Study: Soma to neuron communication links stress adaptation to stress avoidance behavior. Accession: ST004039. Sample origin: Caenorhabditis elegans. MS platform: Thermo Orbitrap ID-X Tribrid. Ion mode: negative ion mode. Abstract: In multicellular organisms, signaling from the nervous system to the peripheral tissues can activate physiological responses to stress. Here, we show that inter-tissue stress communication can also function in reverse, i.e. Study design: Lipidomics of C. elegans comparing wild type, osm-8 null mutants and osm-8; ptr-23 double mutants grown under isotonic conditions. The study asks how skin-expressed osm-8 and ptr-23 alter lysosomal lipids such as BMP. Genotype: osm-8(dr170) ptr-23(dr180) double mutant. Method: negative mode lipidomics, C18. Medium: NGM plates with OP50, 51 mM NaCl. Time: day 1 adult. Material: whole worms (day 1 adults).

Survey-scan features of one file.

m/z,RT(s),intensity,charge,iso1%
772.512,554,1.0e5,-,-
371.134,554,5.3e4,-,-
627.520,555,2.3e5,1,38
705.473,555,7.6e4,-,-
341.124,555,6.7e4,-,-
435.187,555,4.7e4,-,-
603.302,555,4.2e4,-,-
768.518,557,2.0e5,1,58
331.213,557,5.2e4,-,-
513.234,557,4.4e4,-,-
735.497,558,1.9e5,-,-
407.314,558,1.0e5,-,-
742.538,558,7.5e4,-,-
543.281,558,5.5e4,-,-
258.143,558,4.8e4,-,-
490.274,558,4.2e4,-,-
637.254,560,9.0e4,-,-
972.593,560,8.4e4,-,-
425.363,560,7.6e4,-,-
349.186,560,6.4e4,-,-
780.518,560,5.7e4,-,-
281.176,560,5.0e4,-,-
427.343,560,4.9e4,-,-
439.379,561,6.4e4,-,-
822.528,563,8.4e4,-,-
339.254,563,6.7e4,-,-
420.232,563,5.7e4,-,-
507.281,563,5.4e4,-,-
289.998,563,4.3e4,-,-
762.507,564,2.2e5,1,54
555.383,564,1.9e5,1,38
908.562,564,1.1e5,1,54
920.562,564,6.8e4,-,-
409.296,564,6.5e4,-,-
353.306,564,5.6e4,-,-
483.369,564,5.5e4,-,-
439.270,564,4.3e4,-,-
396.348,566,1.6e5,-,-
742.502,566,9.6e4,-,-
371.244,566,9.2e4,-,-
